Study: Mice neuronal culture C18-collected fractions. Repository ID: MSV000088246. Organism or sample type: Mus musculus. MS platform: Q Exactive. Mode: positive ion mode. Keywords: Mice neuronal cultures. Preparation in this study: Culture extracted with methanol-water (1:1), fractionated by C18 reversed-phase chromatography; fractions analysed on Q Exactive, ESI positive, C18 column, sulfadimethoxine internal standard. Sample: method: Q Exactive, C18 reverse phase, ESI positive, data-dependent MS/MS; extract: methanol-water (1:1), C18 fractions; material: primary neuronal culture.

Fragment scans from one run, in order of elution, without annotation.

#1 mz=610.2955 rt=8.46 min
m/z 306.1278/100% 366.1125/11% 250.0654/10% 282.0551/10% 304.1130/8% 328.0622/6% 288.0812/6% 348.1029/6% 610.2982/5% 320.1054/5% 320.0708/5% 304.0779/5% 290.0965/5% 306.0928/5%

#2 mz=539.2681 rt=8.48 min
m/z 335.1535/100% 353.1638/27% 539.2695/12% 279.0907/11% 297.1025/9% 317.1432/8% 358.1694/4%

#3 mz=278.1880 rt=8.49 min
m/z 263.1645/100% 213.9230/41% 278.1881/34% 231.9337/10% 236.9384/9% 183.9120/6% 219.1746/4% 57.0704/4%

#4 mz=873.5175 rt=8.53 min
m/z 335.1535/100% 353.1647/27% 595.3311/17% 317.1421/8% 358.1696/5% 539.2689/4%

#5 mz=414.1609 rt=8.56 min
m/z 350.1180/100% 332.1077/75% 373.1338/49% 368.1276/27% 335.0947/18% 326.0815/12% 288.0808/12% 290.0976/11% 382.1086/11% 308.0714/11% 304.1127/10% 319.0999/6% 292.0406/5% 306.0913/5%

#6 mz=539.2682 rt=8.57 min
m/z 335.1534/100% 353.1637/23% 539.2692/14% 279.0900/12% 297.1015/12% 317.1442/8% 358.1703/4%

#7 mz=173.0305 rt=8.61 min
m/z 150.0144/100% 122.0194/55% 132.0037/31% 99.0034/7% 173.0304/4%

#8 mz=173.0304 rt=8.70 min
m/z 150.0144/100% 122.0194/55% 132.0038/34% 99.0034/9% 173.0304/5%

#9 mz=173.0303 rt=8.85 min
m/z 150.0144/100% 122.0194/54% 132.0038/32% 99.0035/9% 173.0304/5%

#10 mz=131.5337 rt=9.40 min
m/z 88.0044/100% 97.0097/64% 115.9642/35% 111.0204/10% 116.9722/5% 78.9990/5% 106.0150/4% 87.0042/4%

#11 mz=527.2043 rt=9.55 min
m/z 527.2053/100% 89.0599/13% 91.8899/11% 71.0859/7% 522.6066/6% 133.0858/6% 249.0919/6% 452.3065/5% 64.0758/4%

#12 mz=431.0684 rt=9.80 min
m/z 91.0575/100% 344.9771/61% 73.0472/30% 415.0371/18% 114.0735/7%

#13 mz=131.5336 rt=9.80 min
m/z 88.0044/100% 97.0097/68% 115.9642/35% 111.0204/10% 116.9721/5% 87.0042/5%

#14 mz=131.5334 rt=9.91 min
m/z 88.0043/100% 97.0096/65% 115.9642/37% 111.0203/10% 87.0042/5% 116.9720/5%

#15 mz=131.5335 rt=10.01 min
m/z 88.0044/100% 97.0096/67% 115.9642/35% 111.0204/13% 116.9721/6% 87.0041/5%

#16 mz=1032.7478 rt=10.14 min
m/z 376.3193/100% 679.4170/44% 91.8868/11% 374.3029/8% 91.8928/5% 375.3067/5% 219.1754/5% 1002.4571/5% 756.0366/5%

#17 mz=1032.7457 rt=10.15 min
m/z 376.3191/100% 679.4177/40% 374.3035/10% 375.3083/7% 219.1749/6% 93.8660/5% 114.0729/5% 99.0265/5% 241.9499/5% 80.9743/5%

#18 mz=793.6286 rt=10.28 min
m/z 250.1782/100% 81.0188/95% 221.1752/55% 94.0264/30% 266.1731/29% 236.1626/21% 206.1517/16% 178.1206/15% 164.1048/15% 150.0891/14% 192.1362/11% 362.3025/10% 136.0733/10% 108.0421/10%

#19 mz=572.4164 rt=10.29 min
m/z 225.0762/100% 207.0656/16% 243.0865/15% 197.0812/9% 161.0603/8% 179.0712/7% 189.0552/7%

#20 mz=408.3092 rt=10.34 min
m/z 81.0188/100% 250.1781/80% 94.0265/34% 221.1754/29% 222.1129/29% 194.1178/22% 266.1729/17% 164.1050/16% 178.1205/16% 150.0892/15% 206.1521/14% 240.1234/14% 236.1624/13% 192.1364/11%

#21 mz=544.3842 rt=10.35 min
m/z 225.0762/100% 207.0654/22% 179.0705/12% 243.0871/12% 161.0600/11% 189.0551/8% 197.0812/6% 133.0648/5% 355.2113/5% 151.0761/5% 71.0860/5%

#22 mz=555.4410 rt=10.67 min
m/z 254.1391/100% 236.1285/65% 208.1334/18% 190.1231/17% 181.1230/11% 163.1121/10% 218.1180/8% 162.1282/5% 107.0495/5% 71.0860/5%

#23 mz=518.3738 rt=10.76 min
m/z 361.1933/100% 417.2563/45% 473.3185/38% 305.1308/34% 249.0674/12%

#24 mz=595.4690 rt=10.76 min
m/z 266.1392/100% 248.1286/76% 202.1233/28% 595.4685/15% 220.1341/15% 378.2654/10% 279.0882/9% 486.6856/8% 481.1307/8% 91.8909/7% 338.7617/7% 174.1288/7% 160.9639/7% 230.1198/7%

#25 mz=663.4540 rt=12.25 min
m/z 495.2672/100% 439.2036/95% 383.1413/84% 551.3287/42% 327.0780/36% 57.0705/27% 607.3896/22% 408.2314/6% 638.3955/6% 312.7570/5%

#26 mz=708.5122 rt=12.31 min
m/z 495.2667/100% 439.2034/66% 383.1408/38% 551.3301/35% 607.3951/25% 57.0705/15% 327.0773/13% 663.4580/12% 55.0297/4%

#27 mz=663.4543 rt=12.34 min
m/z 495.2667/100% 439.2042/74% 383.1407/66% 551.3281/46% 327.0795/37% 57.0704/23% 607.3894/16% 91.8877/5% 55.0297/4% 588.4371/4% 439.2646/4%

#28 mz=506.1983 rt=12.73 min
m/z 460.1668/100% 442.1562/90% 260.1079/34% 437.1498/26% 246.0919/22% 191.0364/22% 261.1154/21% 274.1223/18% 465.1726/18% 302.1544/14% 205.0526/13% 203.0368/11% 116.9723/10% 247.0997/10%

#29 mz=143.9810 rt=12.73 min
m/z 79.0182/100% 88.0233/60% 120.9651/20% 70.0130/18% 56.9654/13% 91.0280/11% 80.0161/7% 100.0332/6% 89.0215/5%

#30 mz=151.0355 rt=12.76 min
m/z 87.0042/100% 113.9639/58% 128.0194/35% 98.0137/22% 131.9744/20% 110.0201/17% 100.0245/15% 96.0094/13% 112.9669/12% 77.9989/10% 105.0035/7% 99.0139/5% 110.0090/4%

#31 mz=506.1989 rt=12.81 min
m/z 460.1665/100% 442.1565/94% 437.1505/40% 246.0919/37% 260.1069/24% 232.0761/21% 465.1721/20% 302.1540/15% 261.1153/15% 191.0369/13% 274.1233/13% 207.0322/12% 424.1466/11% 205.0528/11%

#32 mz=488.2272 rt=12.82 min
m/z 419.1783/100% 401.1677/43% 437.1906/13% 442.1965/11% 383.1591/8% 365.1491/7% 424.1841/6%

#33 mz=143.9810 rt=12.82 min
m/z 79.0182/100% 88.0233/46% 70.0130/23% 56.9654/15% 91.0280/11% 80.0161/7% 100.0332/5%

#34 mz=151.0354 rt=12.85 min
m/z 87.0042/100% 128.0194/57% 113.9639/56% 100.0245/23% 131.9744/21% 98.0137/14% 110.0202/13% 96.0095/13% 77.9990/11% 105.0034/11% 112.9668/8% 110.0089/7% 99.0139/6% 146.0300/5%

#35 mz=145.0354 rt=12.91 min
m/z 122.0194/100% 81.0146/85% 90.0197/54% 121.9663/28% 72.0094/17% 60.9582/10% 103.9557/5% 97.0078/5% 104.0087/5% 145.0354/5% 62.9295/5%

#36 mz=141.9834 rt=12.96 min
m/z 118.9675/100% 100.9568/17% 59.9308/11% 141.9836/8%

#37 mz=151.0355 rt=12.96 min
m/z 87.0042/100% 128.0194/90% 113.9638/56% 100.0244/38% 131.9744/26% 96.0094/18% 105.0033/15% 110.0087/12% 110.0201/12% 146.0301/9% 77.9990/7% 82.0138/7% 98.0134/6% 112.9669/6%

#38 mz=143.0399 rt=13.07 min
m/z 79.0181/100% 70.0129/40% 88.0233/21% 56.9653/9%

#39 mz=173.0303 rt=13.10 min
m/z 150.0144/100% 122.0194/56% 132.0038/35% 99.0034/10% 173.0304/4%

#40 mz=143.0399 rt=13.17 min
m/z 79.0182/100% 88.0233/32% 70.0130/31% 56.9654/9% 120.0238/4%

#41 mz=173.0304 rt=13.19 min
m/z 150.0144/100% 122.0194/53% 132.0037/32% 99.0034/9%

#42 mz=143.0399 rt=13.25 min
m/z 79.0181/100% 88.0233/38% 70.0129/28% 56.9653/9% 120.0237/6%

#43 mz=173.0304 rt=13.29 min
m/z 150.0144/100% 122.0194/53% 132.0038/34% 99.0034/10%

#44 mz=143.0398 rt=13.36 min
m/z 79.0181/100% 88.0233/48% 70.0129/23% 120.0237/11% 56.9653/10%

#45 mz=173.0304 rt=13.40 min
m/z 150.0144/100% 122.0194/52% 132.0037/31% 99.0034/9%

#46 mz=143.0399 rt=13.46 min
m/z 79.0181/100% 88.0233/54% 70.0129/20% 120.0237/18% 56.9653/9%

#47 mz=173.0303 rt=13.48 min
m/z 150.0144/100% 122.0194/52% 132.0037/35% 99.0033/9% 149.9406/5%

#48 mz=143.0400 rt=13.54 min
m/z 79.0182/100% 88.0233/59% 120.0238/24% 70.0130/18% 56.9653/11%

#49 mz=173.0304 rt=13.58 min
m/z 150.0144/100% 122.0194/52% 132.0038/36% 99.0034/9%

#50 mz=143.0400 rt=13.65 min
m/z 79.0182/100% 88.0234/57% 120.0238/28% 70.0130/18% 56.9654/10% 97.0078/4% 102.0133/4%

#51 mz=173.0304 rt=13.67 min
m/z 150.0144/100% 122.0194/55% 132.0038/34% 99.0034/9% 149.9406/4%

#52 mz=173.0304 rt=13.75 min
m/z 150.0144/100% 122.0194/51% 132.0038/31% 99.0034/8% 149.9406/4%

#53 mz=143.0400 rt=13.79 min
m/z 79.0182/100% 88.0234/62% 120.0238/34% 70.0130/18% 56.9654/10% 97.0078/6% 102.0133/5%

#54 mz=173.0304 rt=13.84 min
m/z 150.0144/100% 122.0194/49% 132.0038/31% 99.0034/9% 149.9407/5%

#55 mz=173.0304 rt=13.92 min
m/z 150.0144/100% 122.0194/51% 132.0038/34% 99.0034/8% 149.9407/5%

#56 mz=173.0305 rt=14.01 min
m/z 150.0144/100% 122.0194/53% 132.0038/32% 99.0034/9% 149.9409/4%

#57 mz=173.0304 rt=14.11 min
m/z 150.0144/100% 122.0194/50% 132.0038/32% 99.0034/9% 149.9407/5%

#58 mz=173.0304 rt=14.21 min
m/z 150.0144/100% 122.0194/52% 132.0038/33% 99.0034/9% 149.9407/6%

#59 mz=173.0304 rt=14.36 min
m/z 150.0144/100% 122.0194/54% 132.0038/33% 99.0035/8% 149.9407/6%
